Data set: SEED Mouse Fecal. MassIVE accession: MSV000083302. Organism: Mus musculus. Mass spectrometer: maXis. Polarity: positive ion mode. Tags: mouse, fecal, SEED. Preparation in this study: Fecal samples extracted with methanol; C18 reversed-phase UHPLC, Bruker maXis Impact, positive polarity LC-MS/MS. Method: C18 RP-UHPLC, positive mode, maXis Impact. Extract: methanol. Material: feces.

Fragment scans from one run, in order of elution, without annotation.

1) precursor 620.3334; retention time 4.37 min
Mz = { 540.0067, 477.9903, 558.0174, 250.1081, 393.9721, 475.9948, 455.9882, 206.1188, 415.9744, 541.0085, 413.9782, 363.1934, 466.2358, 277.1911 };
int = { 100, 35, 34, 21, 19, 17, 17, 16, 14, 12, 11, 11, 11, 11 };

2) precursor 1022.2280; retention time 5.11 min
Mz = { 373.2747, 355.2646, 391.2846, 374.2783, 356.2670, 392.2890, 337.2522, 375.2819, 357.2733, 817.5836, 338.2561, 319.2426, 393.2895, 177.0559 };
int = { 100, 98, 66, 30, 27, 15, 12, 5, 4, 3, 3, 3, 3, 3 };

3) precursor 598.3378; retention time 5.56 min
Mz = { 162.0556, 208.0612, 190.0504, 163.0589, 209.0647, 355.2641, 191.0538, 146.0606, 337.2530 };
int = { 100, 54, 41, 11, 6, 5, 5, 5, 2 };

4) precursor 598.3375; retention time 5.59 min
Mz = { 162.0553, 208.0614, 190.0508, 163.0597, 146.0612, 209.0624, 180.1022, 337.2528, 355.2614, 191.0540, 555.2611, 188.0719, 541.3451, 192.0661 };
int = { 100, 53, 35, 11, 9, 7, 6, 6, 6, 5, 4, 4, 3, 3 };

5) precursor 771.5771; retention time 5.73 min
Mz = { 343.2640, 344.2673, 357.2794, 325.2536, 361.2741, 358.2831, 326.2571, 283.2431, 307.2435, 373.2747, 339.2686, 345.2709, 355.2648, 362.2773 };
int = { 100, 27, 23, 17, 11, 7, 5, 4, 4, 4, 3, 3, 3, 3 };

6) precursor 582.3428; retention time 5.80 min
Mz = { 146.0605, 192.0661, 174.0554, 147.0637, 355.2633, 175.0593, 193.0697, 162.0558, 128.0505, 337.2521, 208.0623 };
int = { 100, 53, 51, 12, 7, 7, 6, 5, 4, 2, 2 };

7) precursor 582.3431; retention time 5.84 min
Mz = { 146.0608, 174.0547, 192.0658, 162.0560, 147.0636, 190.0501, 155.0822, 208.0617, 355.2631, 127.0880, 193.0691, 240.1006, 123.0444, 128.0485 };
int = { 100, 51, 50, 24, 15, 14, 13, 10, 10, 9, 6, 6, 5, 4 };

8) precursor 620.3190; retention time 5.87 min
Mz = { 230.0434, 620.3193, 540.0057, 413.2679, 477.9892, 558.0151, 393.9710, 231.0463, 475.9943, 455.9872, 413.9755, 414.2708, 415.9734, 541.0087 };
int = { 100, 86, 71, 31, 25, 25, 14, 14, 14, 13, 9, 9, 9, 8 };

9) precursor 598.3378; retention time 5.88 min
Mz = { 162.0555, 208.0609, 190.0503, 355.2638, 356.2665, 163.0587, 209.0641, 146.0608, 191.0541, 245.1537, 337.2533 };
int = { 100, 71, 48, 46, 13, 12, 8, 7, 7, 3, 3 };

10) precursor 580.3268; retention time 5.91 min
Mz = { 162.0556, 355.2641, 146.0608, 208.0610, 190.0503, 174.0551, 192.0663, 356.2674, 163.0590, 271.1815, 209.0656, 245.1545, 273.1843, 191.0548 };
int = { 100, 66, 55, 51, 39, 28, 27, 15, 13, 7, 6, 6, 5, 5 };

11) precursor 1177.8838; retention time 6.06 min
Mz = { 357.2796, 358.2827, 375.2897, 785.5921, 786.5953, 339.2689, 376.2931, 359.2858, 767.5814, 787.5990, 393.3001, 768.5848, 340.2722 };
int = { 100, 54, 38, 29, 17, 13, 10, 7, 7, 5, 4, 3, 3 };

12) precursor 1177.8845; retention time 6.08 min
Mz = { 357.2799, 358.2831, 375.2900, 785.5923, 786.5957, 339.2692, 376.2937, 359.2862, 767.5816, 393.3005, 787.5991 };
int = { 100, 31, 20, 15, 8, 7, 5, 4, 3, 2, 2 };

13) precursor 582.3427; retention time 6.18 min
Mz = { 146.0606, 192.0660, 174.0555, 355.2641, 356.2674, 193.0696, 147.0639, 175.0591, 245.1544, 128.0498, 337.2538, 213.1643, 247.1702, 159.1174 };
int = { 100, 78, 61, 59, 17, 10, 9, 8, 4, 4, 3, 2, 2, 2 };

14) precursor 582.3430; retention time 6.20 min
Mz = { 146.0605, 192.0660, 355.2639, 174.0554, 356.2673, 147.0638, 193.0694, 175.0590, 245.1546, 128.0498, 337.2531, 199.1485, 213.1643, 159.1175 };
int = { 100, 76, 69, 62, 18, 12, 10, 8, 5, 4, 3, 3, 3, 2 };

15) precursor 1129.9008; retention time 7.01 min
Mz = { 359.2949, 360.2975, 341.2852, 223.1708, 323.2735, 149.1312, 195.1386, 361.2983, 249.1860, 177.1645, 342.2907, 169.1247, 135.1171, 263.2034 };
int = { 100, 31, 17, 8, 7, 5, 5, 4, 4, 4, 4, 3, 3, 3 };

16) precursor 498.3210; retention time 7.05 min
Mz = { 124.0401, 155.0107, 98.9843, 496.3123, 173.0191, 184.0724, 197.0790, 125.0435, 123.0437, 156.0131, 496.8163, 123.0803, 327.2880, 229.0479 };
int = { 100, 83, 33, 19, 8, 8, 8, 8, 7, 7, 6, 6, 5, 5 };

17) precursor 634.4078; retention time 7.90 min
Mz = { 634.4066, 123.0421, 631.4511, 329.1562, 181.0826, 605.9108, 195.0992, 605.3982, 255.1200, 197.0770, 137.0582, 183.0606, 223.0937, 209.0809 };
int = { 100, 17, 12, 8, 7, 5, 5, 5, 5, 5, 5, 5, 4, 4 };

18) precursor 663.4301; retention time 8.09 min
Mz = { 663.4273, 197.0795, 181.0840, 237.1094, 123.0414, 137.0563, 117.0918, 634.4257, 661.4584, 357.1490, 223.0908, 375.2002, 661.3257, 177.0898 };
int = { 100, 5, 4, 4, 3, 3, 3, 3, 3, 3, 3, 3, 3, 2 };

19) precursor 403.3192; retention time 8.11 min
Mz = { 403.3178, 255.1197, 123.0415, 197.0796, 137.0585, 401.3030, 221.0865, 277.1402, 329.1540, 181.0832, 123.0818, 111.0818, 219.0975, 203.0681 };
int = { 100, 19, 17, 16, 15, 14, 11, 10, 9, 9, 9, 7, 7, 7 };

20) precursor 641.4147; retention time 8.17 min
Mz = { 641.4146, 123.0418, 137.0565, 197.0797, 237.1091, 612.4154, 195.0994, 255.1203, 181.0808, 612.9117, 341.1550, 235.1292, 389.2171, 279.1595 };
int = { 100, 10, 7, 6, 5, 5, 4, 4, 4, 4, 4, 4, 3, 3 };

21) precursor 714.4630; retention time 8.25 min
Mz = { 714.4627, 123.0428, 195.0989, 329.1545, 137.0582, 117.0926, 209.0791, 369.1888, 397.1834, 399.1946, 197.0775, 295.1550, 419.2250, 223.0930 };
int = { 100, 7, 6, 5, 5, 4, 4, 4, 3, 3, 3, 3, 3, 3 };

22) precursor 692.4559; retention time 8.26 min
Mz = { 692.4476, 197.0792, 123.0424, 108.0854, 195.0992, 193.0824, 255.1211, 329.1591, 175.1357, 137.0569, 663.4487, 267.1225, 181.0844, 311.1469 };
int = { 100, 4, 4, 3, 3, 3, 3, 2, 2, 2, 2, 2, 2, 2 };

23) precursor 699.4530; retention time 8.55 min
Mz = { 699.4519, 123.0420, 137.0564, 197.0767, 181.0824, 237.1078, 381.1892, 255.1177, 195.0988, 329.1582, 223.0920, 117.0919, 341.1549, 179.1031 };
int = { 100, 12, 8, 7, 6, 5, 5, 5, 5, 5, 4, 4, 4, 4 };

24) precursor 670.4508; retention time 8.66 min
Mz = { 670.4508, 123.0414, 181.0828, 195.0995, 197.0792, 117.0919, 447.2974, 329.1568, 389.2510, 237.1123, 369.1891, 209.0762, 385.1782, 177.0879 };
int = { 100, 5, 5, 4, 4, 3, 3, 3, 3, 3, 3, 3, 3, 3 };

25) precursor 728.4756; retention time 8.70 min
Mz = { 728.4736, 123.0411, 181.0831, 117.0906, 699.4735, 447.2946, 369.1898, 197.0772, 295.1495, 329.1550, 137.0577, 193.0839, 311.1432, 353.1586 };
int = { 100, 4, 3, 3, 2, 2, 2, 2, 2, 2, 2, 2, 2, 2 };

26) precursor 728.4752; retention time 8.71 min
Mz = { 728.4742, 123.0401, 329.1556, 197.0786, 137.0561, 175.1329, 195.1000, 237.1094, 223.0931, 699.4702, 193.0822, 389.2477, 385.1845, 267.1204 };
int = { 100, 7, 4, 4, 4, 4, 4, 4, 3, 3, 3, 3, 3, 2 };

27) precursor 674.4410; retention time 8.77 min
Mz = { 674.4367, 255.1203, 197.0778, 209.0774, 329.1566, 123.0406, 137.0573, 211.0936, 369.1867, 195.0974, 117.0912, 181.0870, 237.1100, 133.0831 };
int = { 100, 13, 10, 9, 9, 9, 9, 8, 8, 7, 7, 7, 6, 6 };

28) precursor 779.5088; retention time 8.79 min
Mz = { 779.5093, 123.0419, 117.0913, 181.0815, 255.1197, 133.0865, 447.2878, 175.1309, 251.1252, 87.0445, 197.0783, 237.1078, 253.1049, 329.1568 };
int = { 100, 4, 3, 2, 2, 2, 2, 2, 2, 2, 2, 2, 2, 2 };

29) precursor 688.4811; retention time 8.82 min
Mz = { 389.2483, 447.2908, 123.0420, 117.0910, 175.1315, 505.3304, 621.4140, 563.3754, 137.0578, 255.1199, 233.1745, 329.1564, 679.4624, 193.0835 };
int = { 100, 98, 89, 83, 73, 69, 63, 54, 51, 46, 42, 41, 38, 38 };

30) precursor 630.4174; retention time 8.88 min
Mz = { 630.4102, 329.1532, 123.0417, 628.8979, 181.0825, 197.0788, 267.1207, 117.0910, 137.0580, 325.1561, 295.1502, 237.1078, 255.1206, 628.6434 };
int = { 100, 13, 12, 11, 9, 9, 8, 7, 6, 5, 5, 5, 5, 5 };
